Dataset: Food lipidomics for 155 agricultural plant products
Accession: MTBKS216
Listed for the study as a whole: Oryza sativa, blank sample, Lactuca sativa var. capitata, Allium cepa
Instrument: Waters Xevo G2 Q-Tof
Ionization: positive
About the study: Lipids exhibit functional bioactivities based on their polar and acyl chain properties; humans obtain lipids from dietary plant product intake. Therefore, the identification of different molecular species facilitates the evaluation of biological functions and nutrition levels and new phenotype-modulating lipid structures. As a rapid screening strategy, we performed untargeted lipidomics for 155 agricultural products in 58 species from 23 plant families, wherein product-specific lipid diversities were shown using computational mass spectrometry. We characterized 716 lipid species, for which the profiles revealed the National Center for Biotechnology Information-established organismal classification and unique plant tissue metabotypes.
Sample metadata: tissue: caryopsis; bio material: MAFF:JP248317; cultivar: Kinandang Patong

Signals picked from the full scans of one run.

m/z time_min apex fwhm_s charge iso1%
599.441 2.75 1.1e3 2 - -
260.149 2.75 1.1e3 7 - -
394.221 2.75 7.5e2 2 - -
262.164 2.75 7.1e2 6 - -
256.228 2.75 6.6e2 4 - -
365.194 2.75 6.2e2 2 - -
156.076 2.75 6.0e2 5 - -
197.156 2.75 7.5e2 5 - -
241.212 2.75 6.2e2 3 - -
251.189 2.76 9.8e2 3 - -
389.149 2.76 9.6e2 4 - -
241.141 2.76 8.1e2 3 - -
107.088 2.76 7.3e2 3 - -
193.161 2.77 1.6e3 4 - -
213.112 2.77 1.2e3 7 - -
109.101 2.77 9.8e2 3 - -
271.272 2.77 9.6e2 4 - -
225.149 2.77 8.5e2 4 - -
283.154 2.77 6.7e2 5 - -
123.119 2.77 6.2e2 7 - -
175.150 2.78 1.4e3 3 - -
409.308 2.78 1.4e3 3 - -
149.133 2.78 1.3e3 3 - -
271.228 2.78 1.1e3 4 - -
227.186 2.78 1.1e3 4 - -
201.110 2.78 1.0e3 5 - -
137.097 2.78 9.1e2 7 - -
244.156 2.78 8.9e2 11 - -
171.066 2.78 8.2e2 3 - -
253.179 2.78 8.2e2 11 - -
111.081 2.78 7.9e2 5 - -
109.067 2.78 7.2e2 3 - -
209.181 2.79 1.0e3 5 - -
417.370 2.79 8.9e2 4 - -
127.077 2.79 8.8e2 7 - -
195.123 2.79 8.4e2 3 - -
199.099 2.79 6.5e2 2 - -
385.351 2.79 6.4e2 8 - -
225.190 2.79 6.3e2 4 - -
227.201 2.80 1.4e3 2 - -
251.185 2.80 1.2e3 3 - -
195.101 2.80 7.4e2 7 - -
185.122 2.81 8.8e2 4 - -
146.982 2.81 8.2e2 4 - -
245.136 2.81 7.5e2 2 - -
183.106 2.82 1.5e3 4 - -
289.253 2.82 7.5e2 3 - -
163.133 2.82 7.5e2 5 - -
245.146 2.82 7.2e2 6 - -
187.103 2.82 6.6e2 2 - -
271.153 2.82 8.6e2 8 - -
289.260 2.82 7.4e2 3 - -
262.161 2.83 1.1e3 2 - -
260.153 2.83 1.1e3 6 - -
267.153 2.83 9.7e2 2 - -
228.133 2.83 8.0e2 4 - -
171.148 2.83 1.1e3 1 - -
225.112 2.83 8.5e2 10 - -
271.193 2.83 6.5e2 3 - -
121.123 2.84 1.0e3 6 - -
199.099 2.84 7.0e2 2 - -
185.081 2.84 9.8e2 2 - -
213.151 2.84 7.0e2 3 - -
155.071 2.84 6.7e2 2 - -
518.408 2.85 1.5e3 2 - -
338.344 2.85 1.1e3 3 - -
269.248 2.85 8.5e2 2 - -
267.162 2.85 7.9e2 3 - -
223.136 2.85 7.8e2 8 - -
269.142 2.85 7.2e2 2 - -
244.153 2.86 9.0e2 17 - -
280.160 2.86 6.4e2 2 - -
195.121 2.86 1.1e3 1 - -
215.163 2.86 7.7e2 2 - -
246.173 2.86 7.6e2 2 - -
239.128 2.86 7.5e2 1 - -
211.097 2.86 7.3e2 9 - -
519.409 2.86 6.0e2 1 - -
197.118 2.87 1.0e3 10 - -
284.299 2.87 1.1e3 3 - -
139.075 2.87 9.2e2 2 - -
539.341 2.87 8.1e2 2 - -
392.287 2.87 1.1e3 6 - -
251.188 2.87 9.1e2 3 - -
271.272 2.87 8.0e2 2 - -
207.163 2.88 6.0e2 6 - -
171.148 2.88 1.4e3 4 - -
157.088 2.88 1.3e3 4 - -
205.087 2.88 1.1e3 16 - -
228.133 2.88 6.7e2 2 - -
441.391 2.89 1.5e3 5 - -
146.982 2.89 6.4e2 11 - -
211.136 2.90 1.5e3 3 - -
253.146 2.90 9.3e2 6 - -
288.183 2.90 7.8e2 4 - -
339.346 2.90 6.8e2 3 - -
211.171 2.90 1.3e3 5 - -
119.090 2.90 8.1e2 13 - -
193.160 2.91 1.8e3 4 - -
226.181 2.91 1.8e3 3 - -
271.193 2.91 9.2e2 5 - -
149.132 2.91 7.7e2 4 - -
227.165 2.92 1.9e3 5 - -
198.187 2.92 1.5e3 3 - -
518.401 2.92 1.4e3 4 - -
181.158 2.92 1.4e3 3 - -
424.280 2.92 1.4e3 3 - -
384.339 2.92 9.0e2 5 - -
209.154 2.94 1.6e3 4 1 16
123.082 2.94 1.1e3 8 - -
523.360 2.94 7.7e2 3 - -
137.097 2.94 7.0e2 10 - -
127.111 2.94 6.7e2 4 - -
193.146 2.94 6.6e2 10 - -
251.184 2.95 1.6e3 13 - -
129.103 2.95 9.2e2 15 - -
269.174 2.95 8.2e2 7 - -
157.086 2.95 8.1e2 4 - -
243.125 2.95 7.5e2 10 - -
183.137 2.95 7.3e2 5 - -
269.251 2.95 6.5e2 4 - -
155.107 2.97 1.7e3 8 - -
201.114 2.97 1.2e3 7 - -
139.072 2.97 6.9e2 7 - -
111.081 2.97 6.5e2 3 - -
253.180 2.97 6.1e2 5 - -
260.148 2.97 1.2e3 9 - -
205.084 2.97 1.0e3 4 - -
185.118 2.97 9.7e2 11 - -
199.099 2.97 8.5e2 8 - -
409.320 2.98 1.2e3 5 - -
384.349 2.98 1.1e3 3 - -
195.141 2.98 8.6e2 5 - -
173.081 2.98 7.4e2 6 - -
419.321 2.98 7.0e2 4 - -
141.089 2.98 6.9e2 2 - -
218.138 2.98 6.2e2 3 - -
181.123 2.98 5.9e2 6 - -
193.124 2.98 7.7e2 12 - -
457.327 2.98 7.6e2 2 - -
790.566 2.98 6.8e2 5 - -
257.137 2.99 9.6e2 1 - -
255.162 2.99 1.3e3 5 - -
213.151 2.99 1.0e3 3 - -
179.108 2.99 8.1e2 12 - -
269.144 2.99 7.1e2 2 - -
374.332 2.99 6.7e2 2 - -
495.391 2.99 6.4e2 3 - -
458.378 2.99 6.3e2 1 - -
338.344 2.99 7.1e2 3 - -
357.304 2.99 6.8e2 5 - -
187.130 2.99 6.2e2 7 - -
213.186 3.00 6.7e2 6 - -
209.120 3.00 1.0e3 2 - -
195.135 3.00 9.9e2 2 - -
272.153 3.00 6.9e2 3 - -
311.288 3.00 6.1e2 2 - -
457.336 3.01 2.0e3 2 1 27
229.145 3.01 1.6e3 13 - -
243.159 3.01 1.2e3 2 - -
479.309 3.01 1.2e3 2 - -
165.093 3.01 7.7e2 3 - -
246.134 3.01 7.6e2 4 - -
199.094 3.01 7.2e2 3 - -
197.155 3.01 7.0e2 2 - -
474.360 3.01 6.6e2 2 - -
187.135 3.01 6.4e2 3 - -
129.102 3.02 1.7e3 2 - -
311.310 3.02 1.4e3 3 - -
101.061 3.02 8.0e2 1 - -
269.247 3.02 7.3e2 4 - -
288.180 3.02 7.1e2 2 - -
157.093 3.02 6.7e2 2 - -
188.959 3.02 1.3e3 2 - -
211.094 3.02 1.0e3 2 - -
393.304 3.02 8.6e2 2 - -
241.143 3.02 7.5e2 15 - -
151.099 3.02 6.9e2 7 - -
283.256 3.02 6.8e2 7 - -
185.083 3.02 6.8e2 2 - -
415.357 3.02 6.6e2 2 - -
141.096 3.03 7.1e2 2 - -
167.102 3.03 6.8e2 3 - -
223.134 3.03 7.3e2 16 - -
418.353 3.04 1.1e3 2 - -
199.172 3.04 9.5e2 7 - -
195.122 3.04 9.2e2 2 - -
239.128 3.04 8.8e2 6 - -
171.064 3.04 6.9e2 2 - -
229.180 3.04 1.1e3 2 - -
201.112 3.04 8.1e2 3 - -
227.095 3.04 6.7e2 2 - -
397.270 3.04 9.8e2 2 - -
283.157 3.04 8.5e2 6 - -
267.147 3.04 8.4e2 2 - -
255.124 3.04 6.2e2 3 - -
193.120 3.04 6.2e2 3 - -
225.112 3.05 1.2e3 7 - -
360.320 3.05 1.0e3 1 - -
165.090 3.05 7.8e2 2 - -
